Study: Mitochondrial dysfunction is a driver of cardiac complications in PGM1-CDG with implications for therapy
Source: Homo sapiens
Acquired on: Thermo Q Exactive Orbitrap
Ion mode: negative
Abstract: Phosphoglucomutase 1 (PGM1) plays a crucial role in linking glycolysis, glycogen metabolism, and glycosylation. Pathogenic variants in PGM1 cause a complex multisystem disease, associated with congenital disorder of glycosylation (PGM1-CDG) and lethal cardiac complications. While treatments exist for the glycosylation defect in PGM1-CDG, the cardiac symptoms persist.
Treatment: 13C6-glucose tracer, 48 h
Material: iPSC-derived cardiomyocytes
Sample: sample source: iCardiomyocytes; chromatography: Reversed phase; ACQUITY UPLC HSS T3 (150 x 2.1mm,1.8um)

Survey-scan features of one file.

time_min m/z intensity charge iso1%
8.18 280.168 7.9e5 - -
8.18 335.078 7.0e5 - -
8.18 283.028 4.8e5 - -
8.19 398.981 1.0e6 - -
8.19 240.871 9.1e5 - -
8.19 186.885 5.9e5 - -
8.20 160.893 7.2e5 - -
8.20 401.130 5.3e5 - -
8.21 96.970 1.3e7 - -
8.21 178.973 3.5e6 - -
8.21 185.043 2.6e6 - -
8.21 201.025 2.1e6 - -
8.21 156.991 1.3e6 - -
8.21 169.012 1.1e6 - -
8.21 290.953 9.6e5 - -
8.21 154.087 8.4e5 - -
8.21 295.911 8.3e5 - -
8.21 240.121 7.7e5 - -
8.21 299.005 7.5e5 - -
8.21 238.870 6.3e5 - -
8.21 214.906 5.6e5 - -
8.21 130.087 5.1e5 - -
8.22 159.122 6.1e5 - -
8.23 103.040 8.8e6 - -
8.23 87.009 3.7e6 - -
8.23 89.024 2.9e6 - -
8.23 101.024 2.6e6 - -
8.23 94.981 2.1e6 - -
8.24 96.970 1.4e7 - -
8.24 119.035 6.3e6 - -
8.24 159.894 6.8e5 - -
8.26 117.929 4.2e6 - -
8.27 118.927 1.0e6 - -
8.27 187.884 5.0e5 - -
8.31 155.002 9.0e6 - -
8.31 131.944 5.3e5 - -
8.32 96.970 1.4e7 - -
8.32 100.934 2.0e6 - -
8.33 99.926 1.5e6 - -
8.37 293.932 2.2e6 - -
8.38 211.929 6.4e6 - -
8.38 295.929 7.2e5 - -
8.38 292.934 6.6e5 - -
8.38 160.999 6.3e5 - -
8.39 184.906 7.8e5 - -
8.40 132.954 8.1e5 - -
8.41 116.972 3.3e6 - -
8.41 118.970 1.1e6 - -
8.42 134.895 9.5e6 - -
8.42 298.142 2.6e6 - -
8.42 213.926 2.3e6 - -
8.42 330.132 7.1e5 - -
8.43 300.139 8.0e5 - -
8.46 187.885 4.4e6 - -
8.46 194.095 1.7e6 - -
8.46 214.924 9.1e5 - -
8.47 134.895 1.5e7 - -
8.47 115.921 1.0e7 - -
8.47 163.840 6.9e6 - -
8.47 136.892 5.0e6 - -
8.47 189.882 3.0e6 - -
8.47 92.928 2.3e6 - -
8.47 132.923 1.3e6 - -
8.47 196.092 5.2e5 - -
8.48 72.943 3.3e6 - -
8.48 94.925 1.9e6 - -
8.49 130.957 2.1e6 - -
8.49 139.043 2.1e6 - -
8.49 232.087 1.3e6 1 11
8.50 215.033 5.0e5 - -
8.52 136.892 5.1e6 - -
8.54 163.840 7.2e6 - -
8.54 165.837 7.1e6 - -
8.54 210.931 5.4e6 - -
8.54 187.885 4.4e6 - -
8.54 164.839 3.7e6 - -
8.54 127.874 3.4e6 - -
8.54 129.871 2.2e6 - -
8.54 167.834 2.2e6 - -
8.54 186.887 1.8e6 - -
8.54 129.869 1.3e6 - -
8.54 128.871 1.3e6 - -
8.54 274.152 1.3e6 - -
8.54 212.928 1.0e6 - -
8.54 188.884 9.9e5 - -
8.54 234.084 9.2e5 - -
8.54 130.868 7.8e5 - -
8.55 136.892 6.9e6 - -
8.55 113.926 5.1e5 - -
8.61 272.155 2.0e6 1 14
8.61 164.838 1.1e6 - -
8.62 212.927 1.5e6 - -
8.63 70.946 6.4e6 - -
8.64 162.842 4.2e6 - -
8.64 166.836 1.1e6 - -
8.64 131.866 8.6e5 - -
8.64 188.882 4.9e5 - -
8.65 251.063 2.9e6 - -
8.65 190.879 4.8e5 - -
8.66 245.043 3.5e6 1 7
8.66 248.053 1.5e6 1 6
8.67 72.943 7.4e6 - -
8.67 70.946 7.4e6 - -
8.68 166.835 1.5e6 - -
8.68 168.832 6.3e5 - -
8.69 216.092 1.8e6 1 9
8.69 429.058 4.8e5 - -
8.71 115.921 8.7e6 - -
8.73 136.892 1.5e7 - -
8.73 132.946 8.9e6 - -
8.73 78.959 5.8e6 - -
8.74 72.943 9.0e6 - -
8.74 225.840 1.8e6 - -
8.74 182.005 4.8e5 - -
8.75 189.864 1.5e6 - -
8.75 227.837 1.1e6 - -
8.76 146.028 1.6e6 - -
8.77 116.929 1.6e7 - -
8.77 188.866 1.1e6 - -
8.77 191.861 5.1e5 - -
8.78 78.959 1.1e7 - -
8.78 287.840 5.8e5 - -
8.78 174.947 5.8e5 - -
8.79 195.811 4.9e6 - -
8.79 399.948 1.7e6 1 20
8.80 196.895 9.6e6 - -
8.80 72.943 9.1e6 - -
8.80 197.895 1.0e6 1 14
8.80 363.018 5.8e5 - -
8.81 194.900 5.0e5 - -
8.83 78.959 1.1e7 - -
8.83 292.923 1.0e7 - -
8.83 195.811 8.2e6 1 3
8.83 390.899 2.4e6 - -
8.83 158.925 5.2e5 - -
8.84 70.946 1.2e7 - -
8.84 135.895 1.2e7 1 6
8.84 72.943 1.2e7 - -
8.84 488.877 9.4e5 - -
8.85 197.808 1.4e7 - -
8.85 146.046 1.3e7 1 19
8.85 199.805 6.8e6 1 2
8.85 132.900 5.0e6 - -
8.85 412.882 2.4e6 - -
8.85 153.869 2.0e6 - -
8.85 191.020 1.3e6 - -
8.85 155.866 1.2e6 - -
8.85 510.859 1.1e6 - -
8.85 138.890 8.4e5 - -
8.85 173.057 7.9e5 - -
8.85 608.836 5.7e5 - -
8.85 96.971 5.5e5 - -
8.86 176.936 1.1e7 - -
8.86 314.905 2.8e6 - -
8.86 122.907 1.2e6 - -
8.86 98.967 8.5e5 - -
8.86 160.842 6.8e5 - -
8.86 193.815 6.7e5 - -
8.86 162.839 6.5e5 - -
8.86 140.917 5.9e5 - -
8.86 118.042 5.7e5 - -
8.86 224.842 5.0e5 - -
8.87 72.943 1.6e7 - -
8.87 148.053 7.4e6 - -
8.87 149.056 3.1e6 - -
8.87 164.839 2.8e6 - -
8.87 151.063 1.3e6 - -
8.87 116.035 1.0e6 - -
8.89 265.042 1.4e6 - -
8.89 150.059 7.6e5 - -
8.90 166.837 9.5e5 - -
8.91 260.154 7.2e5 1 16
8.91 214.113 5.4e5 - -
8.92 200.098 1.5e7 1 9
8.92 74.940 4.2e6 - -
8.92 204.092 1.8e6 - -
8.92 253.101 4.9e5 - -
8.93 256.160 6.8e6 1 13
8.93 144.035 7.0e5 1 13
8.93 418.229 6.2e5 1 18
8.93 364.163 4.8e5 - -
8.94 128.035 5.6e6 - -
8.94 255.098 4.9e5 - -
8.95 420.226 7.3e5 1 17
8.96 92.035 5.4e6 - -
8.96 232.801 1.4e6 - -
8.96 233.800 1.4e6 - -
8.96 235.800 8.0e5 - -
8.96 180.860 7.5e5 - -
8.96 174.861 4.8e5 - -
8.97 128.035 1.5e7 - -
8.97 234.802 2.1e6 - -
8.97 236.799 2.1e6 - -
8.97 230.801 1.4e6 - -
8.97 234.799 1.4e6 - -
8.97 233.803 8.1e5 - -
8.97 232.799 6.8e5 - -
8.97 178.859 5.4e5 - -
8.98 154.928 3.9e6 - -
8.98 92.928 2.3e6 - -
